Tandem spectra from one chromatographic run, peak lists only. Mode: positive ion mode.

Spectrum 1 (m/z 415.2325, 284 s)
415.232[100]
413.261[11]
397.208[10]
413.192[10]
363.145[10]
397.231[10]
189.112[10]
227.025[9]
227.132[8]
253.140[7]
359.185[7]
241.200[7]
125.096[7]
213.123[7]

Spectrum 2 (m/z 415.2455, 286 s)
397.214[100]
227.125[61]
125.095[44]
173.061[43]
257.110[41]
213.094[40]
368.306[40]
227.055[39]
275.114[38]
131.006[36]
304.088[35]
381.244[35]
413.186[35]
228.139[35]

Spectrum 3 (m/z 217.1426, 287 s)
199.135[100]
217.147[75]
125.095[55]
177.085[42]
153.089[35]
177.122[23]
180.037[23]
200.144[23]
189.116[22]
201.137[20]
157.013[19]
198.812[19]
114.113[19]
215.097[19]

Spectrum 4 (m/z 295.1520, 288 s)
295.150[100]
293.171[35]
277.092[26]
249.163[24]
101.056[23]
293.233[20]
257.255[19]
171.043[18]
293.203[18]
239.127[17]
273.088[16]
232.140[15]
277.218[15]
233.157[14]

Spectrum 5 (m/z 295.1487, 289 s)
295.153[100]
293.175[50]
223.143[43]
191.111[36]
129.070[34]
203.146[31]
226.177[31]
237.180[30]
133.098[28]
97.101[26]
167.140[24]
275.213[24]
110.974[23]
247.149[23]

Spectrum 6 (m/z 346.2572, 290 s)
328.249[100]
249.121[81]
248.117[76]
136.121[69]
301.048[63]
276.178[59]
169.127[57]
233.798[57]
334.705[57]
227.067[56]
309.185[56]
227.142[55]
310.231[53]
134.997[51]

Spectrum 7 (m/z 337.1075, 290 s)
337.104[100]
335.228[20]
109.036[15]
226.231[15]
163.109[14]
303.159[14]
181.088[14]
125.096[13]
135.113[12]
301.104[12]
167.825[11]
159.118[11]
95.045[11]
301.142[10]

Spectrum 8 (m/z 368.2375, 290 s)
366.136[100]
353.234[51]
289.889[46]
93.072[45]
337.947[39]
341.196[38]
252.127[34]
322.193[34]
351.216[34]
288.748[32]
134.071[31]
366.105[31]
128.954[30]
209.077[30]

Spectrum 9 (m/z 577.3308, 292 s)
575.314[100]
577.337[97]
337.093[36]
288.194[30]
125.094[29]
547.166[28]
561.297[28]
574.349[28]
211.123[27]
260.212[27]
355.209[27]
217.119[27]
383.100[27]
534.212[27]

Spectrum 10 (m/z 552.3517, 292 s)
549.298[100]
333.171[64]
552.355[61]
368.963[53]
518.178[53]
276.135[50]
337.113[50]
529.242[50]
305.137[49]
237.088[47]
335.084[45]
186.093[43]
261.115[43]
217.146[42]

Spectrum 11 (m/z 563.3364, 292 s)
561.314[100]
433.235[98]
351.184[96]
499.302[96]
319.185[95]
325.158[89]
337.099[89]
224.063[87]
465.285[85]
387.029[84]
471.214[84]
105.070[80]
193.939[80]
349.143[80]

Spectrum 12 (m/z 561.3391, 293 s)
559.320[100]
559.263[66]
337.104[63]
561.341[58]
501.296[57]
552.336[55]
550.280[52]
223.102[51]
389.378[50]
397.233[48]
210.112[45]
251.120[45]
498.279[45]
386.716[44]

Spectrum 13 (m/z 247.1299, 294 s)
247.128[100]
240.103[40]
193.097[37]
135.054[33]
133.045[31]
228.166[29]
121.066[29]
91.050[23]
207.134[23]
245.116[23]
142.019[19]
228.106[19]
118.867[17]

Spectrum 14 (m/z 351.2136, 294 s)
351.213[100]
349.197[43]
120.153[14]
112.045[13]
209.138[13]
276.188[12]
291.199[12]
307.147[12]
222.110[11]
90.876[11]
204.094[10]
268.953[10]
280.785[10]
349.258[9]

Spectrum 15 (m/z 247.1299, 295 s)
247.130[100]
174.078[28]
198.997[21]
113.120[21]
135.043[20]
209.040[19]
245.135[18]
96.984[17]
133.922[17]
228.112[16]
153.021[14]
229.123[14]
102.050[8]

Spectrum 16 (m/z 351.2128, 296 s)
351.215[100]
349.160[62]
349.198[49]
84.907[40]
241.116[38]
333.215[37]
109.099[35]
291.148[34]
163.112[33]
327.729[33]
295.183[30]
181.080[30]
241.147[28]
293.206[28]

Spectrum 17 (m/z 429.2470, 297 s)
429.251[100]
427.241[64]
177.055[62]
275.127[59]
346.704[55]
149.100[44]
339.669[44]
177.132[41]
277.151[37]
269.171[36]
393.264[36]
195.097[35]
386.090[35]
109.095[34]

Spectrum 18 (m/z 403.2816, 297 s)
270.249[100]
226.217[86]
271.252[54]
217.146[42]
147.051[35]
260.122[34]
301.214[33]
355.156[31]
185.044[30]
382.228[29]
211.071[29]
333.196[29]
177.050[28]
225.113[27]

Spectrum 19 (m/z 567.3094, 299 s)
565.368[100]
565.284[68]
359.237[49]
565.317[48]
567.313[47]
325.208[41]
443.331[39]
450.209[39]
238.180[37]
277.115[37]
327.160[36]
333.254[36]
323.142[35]
565.192[35]

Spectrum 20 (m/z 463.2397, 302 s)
461.251[100]
432.266[98]
461.290[95]
461.214[92]
193.048[88]
461.158[84]
107.094[81]
206.089[81]
225.095[81]
362.140[81]
371.188[81]
293.919[80]
424.136[77]
217.152[75]

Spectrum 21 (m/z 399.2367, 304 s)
399.240[100]
382.236[45]
268.131[33]
221.159[33]
247.074[28]
199.079[28]
301.177[27]
381.217[27]
191.034[27]
215.048[26]
206.127[25]
229.105[25]
326.135[25]
227.121[24]

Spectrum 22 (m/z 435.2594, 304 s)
433.255[100]
433.208[49]
415.277[36]
399.239[34]
343.126[31]
283.242[27]
227.130[26]
291.165[25]
410.154[25]
415.244[24]
361.175[23]
375.158[23]
418.271[23]
380.413[22]

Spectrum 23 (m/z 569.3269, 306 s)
567.318[100]
415.244[50]
267.167[39]
265.209[37]
504.269[37]
395.886[35]
462.194[35]
244.267[35]
536.723[33]
218.097[32]
280.085[32]
454.346[32]
503.259[31]
567.262[31]

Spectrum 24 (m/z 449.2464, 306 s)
447.248[100]
447.288[100]
433.891[91]
193.120[76]
163.028[74]
313.116[73]
201.063[69]
264.141[65]
338.130[65]
392.682[65]
95.086[62]
315.162[62]
361.194[62]
381.750[61]

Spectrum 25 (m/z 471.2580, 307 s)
453.253[100]
227.128[54]
245.137[36]
76.954[33]
227.058[33]
454.243[31]
109.099[30]
283.159[29]
209.132[29]
244.092[28]
294.158[28]
236.111[27]
261.189[27]
454.298[26]

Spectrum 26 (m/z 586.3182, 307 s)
586.319[100]
365.131[30]
584.272[26]
584.317[23]
583.239[23]
177.066[19]
573.302[19]
583.861[19]
549.323[19]
256.093[17]
430.216[17]
541.283[17]
463.191[17]
144.073[16]

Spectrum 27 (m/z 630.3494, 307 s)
630.356[100]
627.316[61]
309.163[44]
619.858[42]
628.347[40]
627.351[37]
408.225[36]
601.684[35]
627.866[34]
100.982[33]
505.597[33]
259.173[33]
619.269[32]
164.184[31]

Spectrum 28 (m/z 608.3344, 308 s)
608.337[100]
587.320[33]
363.205[29]
433.724[29]
587.966[29]
605.404[29]
436.726[28]
133.087[27]
533.402[27]
573.038[27]
331.186[26]
602.005[25]
594.363[24]
605.331[24]

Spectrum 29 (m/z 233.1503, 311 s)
233.152[100]
195.066[48]
214.130[36]
97.994[35]
217.034[32]
168.104[21]
214.074[12]

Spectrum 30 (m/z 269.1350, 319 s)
269.132[100]
123.970[40]
267.167[38]
175.787[37]
233.172[31]
131.085[28]
139.135[27]
163.079[25]
129.989[24]
254.248[24]
151.148[21]
165.154[20]

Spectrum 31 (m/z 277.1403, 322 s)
277.140[100]
246.118[10]
91.048[9]
215.147[9]
244.970[8]
77.955[8]
269.270[8]
159.110[7]
207.022[7]
241.723[7]
233.115[7]
245.182[7]
77.037[7]
275.154[7]

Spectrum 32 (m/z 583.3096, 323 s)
583.308[100]
581.305[20]
389.658[19]
229.190[18]
367.192[18]
413.219[18]
227.133[17]
233.805[16]
249.115[16]
460.172[16]
117.066[15]
171.113[15]
277.145[14]
563.672[14]

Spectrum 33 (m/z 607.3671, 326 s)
607.365[100]
605.335[15]
201.134[13]
605.297[12]
221.123[10]
161.087[10]
223.139[10]
279.233[10]
508.991[10]
187.028[10]
115.021[9]
235.134[9]
204.120[9]
311.185[9]

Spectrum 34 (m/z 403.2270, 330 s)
403.229[100]
401.215[44]
401.260[26]
359.057[22]
394.185[22]
397.749[21]
283.145[21]
377.879[21]
372.290[20]
385.305[20]
175.093[19]
247.021[19]
133.050[19]
342.717[19]

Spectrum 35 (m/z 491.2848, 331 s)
491.292[100]
489.271[64]
489.325[50]
211.107[35]
333.186[32]
488.365[31]
489.773[30]
171.136[28]
401.226[27]
254.135[27]
147.116[26]
474.313[26]
318.365[25]
480.284[25]

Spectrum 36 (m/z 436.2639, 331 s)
433.256[100]
434.250[80]
404.734[66]
401.209[63]
407.092[61]
320.136[59]
357.230[59]
427.732[59]
417.222[52]
434.206[52]
197.084[51]
341.160[49]
277.139[48]
284.241[47]

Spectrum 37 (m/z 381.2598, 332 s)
381.263[100]
379.200[38]
289.043[20]
325.137[18]
109.105[17]
223.126[17]
363.665[17]
175.942[17]
333.189[16]
211.138[15]
203.066[14]
346.282[13]
308.048[13]
331.209[13]

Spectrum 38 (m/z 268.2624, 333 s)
268.262[100]
141.927[27]
229.214[26]
139.112[23]
182.801[21]
238.245[19]
207.037[18]
204.923[15]
244.874[15]
243.133[5]

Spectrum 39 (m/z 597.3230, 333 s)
597.320[100]
595.347[42]
579.263[11]
209.121[11]
581.333[11]
286.265[11]
453.251[10]
373.250[10]
398.198[10]
370.073[10]
395.161[9]
590.643[9]
491.100[9]
532.062[9]

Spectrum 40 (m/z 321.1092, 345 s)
321.109[100]
319.328[40]
251.127[36]
281.176[36]
319.193[31]
248.111[30]
233.115[26]
125.078[24]
153.088[24]
273.164[24]
245.135[24]
277.218[24]
180.179[23]
193.084[23]

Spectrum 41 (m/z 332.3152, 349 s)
332.316[100]
149.060[65]
296.289[24]
280.292[22]
136.931[20]
330.716[17]
314.314[16]
263.126[16]
185.882[15]
213.123[14]
275.171[14]
278.057[14]
141.084[14]
322.898[13]

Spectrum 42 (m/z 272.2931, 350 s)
272.295[100]
255.188[72]
159.897[38]
204.986[34]
270.317[34]
163.145[34]
235.207[34]
171.105[29]
158.957[28]
179.146[28]
256.240[28]
235.033[27]
235.097[24]
254.288[20]

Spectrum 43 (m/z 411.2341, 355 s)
409.201[100]
411.232[67]
388.205[25]
408.225[24]
311.122[20]
157.970[18]
303.069[18]
310.140[18]
388.139[18]
323.227[17]
227.058[17]
242.953[17]
211.062[16]
349.199[16]

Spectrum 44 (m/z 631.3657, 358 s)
631.363[100]
338.104[19]
601.645[12]
608.568[11]
629.349[9]
332.028[9]
627.827[8]
629.839[8]
535.087[8]
612.354[8]
345.168[8]
424.235[8]
597.585[8]
625.889[8]

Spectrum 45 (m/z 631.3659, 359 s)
631.365[100]
629.315[12]
337.103[12]
629.383[12]
458.180[11]
136.075[11]
287.154[10]
533.313[9]
593.840[9]
97.098[9]
627.997[9]
553.807[9]
293.135[9]
369.890[9]

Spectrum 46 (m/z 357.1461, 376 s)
357.145[100]
355.155[62]
296.292[30]
332.203[26]
314.175[24]
301.194[22]
313.179[22]
148.062[21]
297.293[18]
118.076[18]
142.941[17]
197.051[17]
331.187[17]
106.056[16]

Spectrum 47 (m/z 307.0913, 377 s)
307.089[100]
154.097[43]
305.174[40]
195.100[38]
197.084[37]
288.187[34]
189.136[32]
164.084[31]
146.066[30]
291.185[29]

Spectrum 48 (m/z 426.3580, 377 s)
426.358[100]
369.671[25]
384.161[21]
173.129[21]
367.104[20]
229.157[19]
109.105[18]
309.289[18]
392.148[18]
304.366[18]
154.841[18]
157.908[17]
356.151[17]
370.169[16]

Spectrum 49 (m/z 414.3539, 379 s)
414.358[100]
412.232[33]
115.093[19]
250.988[17]
254.110[16]
81.067[15]
372.171[15]
121.108[14]
357.132[14]
245.149[14]
97.102[14]
180.906[13]
395.279[13]
393.198[12]

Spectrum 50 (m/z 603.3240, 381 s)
603.333[100]
227.202[46]
601.357[43]
357.153[42]
600.361[39]
586.375[38]
320.192[32]
377.933[32]
223.150[31]
365.145[29]
255.094[28]
261.103[27]
297.235[26]
569.319[26]

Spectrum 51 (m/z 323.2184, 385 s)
323.218[100]
321.369[20]
301.813[19]
321.133[18]
213.161[17]
308.292[16]
285.277[15]
215.092[15]
88.026[14]
141.131[14]
206.945[14]
283.158[14]
321.194[14]
219.133[14]

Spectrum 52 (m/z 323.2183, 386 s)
323.218[100]
321.238[13]
225.113[12]
80.876[11]
300.028[10]
177.162[10]
194.125[9]
233.200[9]
303.243[8]
113.135[7]
117.056[7]
277.146[6]
305.218[6]
314.989[6]

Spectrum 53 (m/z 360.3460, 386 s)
360.343[100]
119.015[49]
358.136[43]
236.225[39]
250.081[37]
283.159[37]
164.084[36]
320.652[36]
163.082[35]
340.268[32]
330.080[31]
115.079[30]
235.094[30]
327.229[30]

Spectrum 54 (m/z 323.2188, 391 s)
323.220[100]
304.151[29]
134.113[28]
285.300[28]
74.929[26]
225.047[25]
321.243[25]
307.262[23]
118.063[21]
164.005[20]
214.861[19]
285.290[19]
234.109[19]
261.215[18]

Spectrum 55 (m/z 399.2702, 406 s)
399.274[100]
393.280[14]
207.102[14]
297.163[14]
328.212[14]
103.028[13]
389.783[13]
225.086[13]
341.197[12]
397.250[12]
364.307[12]
391.270[12]
175.154[12]
298.991[12]

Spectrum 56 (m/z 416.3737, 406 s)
416.372[100]
283.262[23]
284.263[20]
305.221[10]
227.199[9]
297.296[9]
372.178[9]
317.204[9]
414.253[9]
375.147[8]
414.182[8]
105.034[8]
164.015[8]
396.310[7]

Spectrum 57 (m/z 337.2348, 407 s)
337.234[100]
291.197[46]
256.205[36]
207.106[31]
174.930[25]
292.154[25]
207.140[24]
335.220[22]
273.190[20]
133.083[19]
174.102[19]
196.007[18]
191.139[18]
237.202[17]

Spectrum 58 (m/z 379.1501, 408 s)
379.150[100]
194.111[18]
348.017[16]
377.238[16]
193.192[14]
354.216[14]
361.240[13]
377.227[13]
181.190[13]
95.047[12]
206.785[12]
341.206[12]
267.145[11]
312.194[11]

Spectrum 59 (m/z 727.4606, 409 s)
727.452[100]
641.357[37]
725.447[23]
642.355[21]
708.677[18]
287.156[16]
724.410[16]
97.888[16]
167.150[15]
543.395[15]
724.449[15]
214.115[14]
314.227[14]
324.205[14]

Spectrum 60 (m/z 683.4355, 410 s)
683.434[100]
681.431[37]
583.439[19]
371.164[17]
372.155[17]
680.302[17]
504.582[16]
650.375[16]
366.133[15]
250.276[14]
279.137[14]
499.347[14]
149.010[13]
353.209[13]

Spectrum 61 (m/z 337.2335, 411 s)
337.234[100]
233.127[16]
335.228[15]
217.026[14]
241.141[14]
165.090[13]
334.760[13]
134.981[12]
155.181[12]
279.163[12]
283.131[12]
223.917[12]
109.028[11]
236.145[11]

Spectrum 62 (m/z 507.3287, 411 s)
507.327[100]
505.297[9]
435.231[6]
501.818[6]
309.280[6]
319.231[6]
291.189[6]
505.436[5]
295.207[5]
472.239[5]
504.417[5]
416.811[5]
447.044[5]
476.253[5]

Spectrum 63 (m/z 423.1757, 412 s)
423.179[100]
268.170[30]
385.316[28]
421.229[26]
216.917[26]
353.179[24]
407.329[23]
420.298[23]
355.393[22]
420.395[22]
149.139[21]
226.139[21]
220.931[21]
421.293[21]

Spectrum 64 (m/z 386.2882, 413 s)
148.061[100]
386.283[78]
130.048[55]
324.322[40]
239.232[21]
149.081[19]
102.059[17]
325.352[17]
303.169[16]
131.056[16]
326.308[15]
239.179[14]
384.137[14]
376.194[14]

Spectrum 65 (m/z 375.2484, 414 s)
375.249[100]
139.150[12]
133.101[11]
325.198[11]
351.151[10]
301.211[9]
373.343[9]
235.237[9]
341.186[7]
373.400[6]

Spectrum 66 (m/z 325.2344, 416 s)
325.236[100]
323.256[17]
323.037[16]
291.226[15]
147.085[14]
299.249[14]
100.972[13]
199.025[13]
241.191[13]
249.253[12]
285.269[12]
155.101[12]
287.030[12]
300.690[12]

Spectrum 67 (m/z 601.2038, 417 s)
601.203[100]
365.133[7]
376.669[6]
381.089[5]
535.317[5]
149.090[5]
560.214[4]
161.140[4]
283.145[4]
198.254[4]
144.093[4]
520.742[4]
233.072[4]
315.296[4]

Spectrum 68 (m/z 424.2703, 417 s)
424.269[100]
413.284[9]
413.781[9]
421.266[6]
355.198[5]
109.018[5]
421.800[5]
91.045[4]
417.815[4]
322.247[4]
329.183[4]
301.280[4]
177.019[4]
355.269[4]

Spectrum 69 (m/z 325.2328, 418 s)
325.231[100]
260.170[44]
263.888[40]
152.109[39]
77.993[38]
104.866[38]
217.043[38]
265.216[36]
252.191[33]
221.174[32]
285.273[29]
149.127[27]
280.995[27]
213.158[26]

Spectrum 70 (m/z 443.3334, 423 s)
443.334[100]
385.186[6]
296.689[5]
309.288[5]
329.266[5]
188.102[5]
207.128[5]
440.395[5]
441.264[5]
209.147[4]
424.334[4]
425.323[4]
343.192[4]
233.218[4]

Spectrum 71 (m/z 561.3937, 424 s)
561.397[100]
135.115[9]
538.971[9]
559.649[9]
538.643[9]
518.750[8]
454.163[8]
417.315[7]
239.241[7]
107.905[7]
499.349[7]
465.258[7]
329.133[6]
121.093[6]

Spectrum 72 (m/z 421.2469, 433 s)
421.247[100]
365.191[22]
329.154[17]
185.085[13]
200.108[13]
281.138[13]
269.136[12]
353.171[12]
111.009[11]
158.015[11]
136.082[10]
352.319[10]
403.246[10]
410.755[10]

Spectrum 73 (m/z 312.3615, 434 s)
312.361[100]
307.758[5]
239.063[5]
89.977[4]
162.972[4]
310.768[4]
175.154[4]
260.318[4]
283.738[4]
75.916[4]
135.120[4]
202.769[4]
245.771[4]
180.834[3]

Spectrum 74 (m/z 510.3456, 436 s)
510.351[100]
311.293[81]
244.089[54]
312.299[43]
430.393[38]
488.369[35]
339.262[34]
508.255[33]
314.318[31]
273.167[30]
411.662[29]
203.146[29]
229.241[29]
191.186[28]

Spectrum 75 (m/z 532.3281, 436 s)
532.327[100]
311.291[44]
454.350[30]
509.307[26]
513.378[23]
211.062[22]
529.326[22]
279.170[20]
295.214[20]
530.296[20]
181.049[19]
237.112[19]
287.758[19]
510.294[19]

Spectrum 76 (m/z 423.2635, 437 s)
423.259[100]
211.207[27]
421.287[20]
311.250[20]
380.289[17]
421.355[16]
133.096[16]
293.315[16]
420.292[16]
279.159[15]
285.173[15]
375.287[15]
139.112[15]
261.182[15]

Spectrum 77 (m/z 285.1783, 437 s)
285.182[100]
224.203[26]
123.121[23]
191.177[23]
267.154[22]
121.101[22]
229.223[22]
265.251[19]
96.088[16]
211.201[16]

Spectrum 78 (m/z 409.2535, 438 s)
409.250[100]
407.249[24]
121.106[20]
407.311[19]
190.163[18]
273.170[16]
295.166[16]
334.149[15]
335.252[15]
391.223[15]
135.053[15]
263.194[14]
282.131[14]
307.737[14]

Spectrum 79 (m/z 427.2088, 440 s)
427.207[100]
142.940[20]
425.210[19]
288.221[12]
288.924[11]
157.088[11]
361.217[10]
390.345[10]
101.982[10]
219.080[9]
302.716[9]
317.190[9]
425.283[9]
201.092[9]

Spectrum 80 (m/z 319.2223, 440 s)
319.224[100]
317.213[40]
275.194[18]
268.953[17]
317.151[17]
111.885[15]
223.203[15]
104.903[14]
303.312[10]
233.087[10]
303.284[8]
276.192[7]
295.032[7]
189.914[6]

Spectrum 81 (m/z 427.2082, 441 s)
427.206[100]
157.201[22]
424.777[20]
425.282[18]
139.077[17]
311.252[17]
279.164[17]
237.149[16]
271.246[16]
312.789[16]
389.277[16]
208.120[16]
132.099[15]
411.130[15]

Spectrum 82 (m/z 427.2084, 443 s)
427.208[100]
211.207[64]
425.290[62]
293.176[39]
253.209[36]
235.158[35]
163.150[34]
229.986[31]
166.975[30]
359.226[30]
374.301[30]
385.156[30]
334.309[29]
359.211[29]

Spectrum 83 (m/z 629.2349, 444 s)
629.235[100]
273.180[10]
627.418[6]
261.111[5]
627.377[5]
626.395[4]
297.194[4]
259.096[4]
269.250[4]
377.268[4]
507.183[4]
376.310[4]
287.100[4]
161.123[4]

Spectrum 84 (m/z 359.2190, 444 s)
359.219[100]
163.081[21]
357.128[20]
342.842[15]
316.701[14]
317.198[13]
256.246[13]
209.181[12]
356.918[12]
334.236[12]
135.118[11]
339.284[11]
308.226[10]
357.290[10]

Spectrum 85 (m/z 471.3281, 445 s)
471.331[100]
175.151[15]
469.293[15]
469.242[12]
469.363[11]
95.096[10]
229.100[10]
142.946[9]
319.210[9]
469.323[9]
368.425[8]
231.141[8]
387.222[8]
105.068[8]

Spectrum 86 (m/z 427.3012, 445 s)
427.306[100]
151.101[17]
285.266[10]
425.231[10]
307.859[9]
94.979[8]
137.101[8]
333.749[7]
124.934[7]
356.287[7]
425.146[6]
425.192[6]
230.062[6]
273.029[6]

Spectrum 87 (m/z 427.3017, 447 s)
347.315[100]
151.096[97]
427.299[80]
348.312[56]
348.277[33]
241.253[33]
385.203[33]
133.089[32]
152.089[32]
425.235[31]
226.954[29]
406.707[29]
315.229[28]
277.102[27]

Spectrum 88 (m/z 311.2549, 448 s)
311.255[100]
275.210[9]
309.133[9]
197.126[7]
106.036[7]
233.236[7]
164.054[6]
258.059[6]
295.203[6]
161.100[6]
249.829[5]
239.176[5]
177.164[5]
203.109[4]

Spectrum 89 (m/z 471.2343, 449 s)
471.234[100]
142.937[37]
469.328[25]
269.796[19]
195.103[19]
415.240[19]
130.160[16]
144.913[16]
294.291[16]
97.068[16]
375.299[16]
433.323[16]
452.328[16]
198.958[16]

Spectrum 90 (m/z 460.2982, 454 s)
460.296[100]
339.324[19]
241.185[15]
450.798[14]
321.326[14]
153.122[13]
398.198[13]
319.740[13]
209.758[12]
340.286[12]
203.129[12]
450.299[12]
309.240[11]
449.304[11]

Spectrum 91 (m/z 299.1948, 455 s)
299.197[100]
220.213[19]
238.220[18]
271.223[13]
92.864[12]
130.093[12]
153.951[12]
182.169[12]
109.097[12]
175.149[12]
113.125[12]
220.181[12]
97.100[11]
253.251[11]

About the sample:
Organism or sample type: Homo sapiens
Acquired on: maXis
Material: skin swab
Extract: ethanol-water (1:1)
Method: electrospray ionization (positive), C18 reverse phase, maXis Impact
Clinical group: healthy
Data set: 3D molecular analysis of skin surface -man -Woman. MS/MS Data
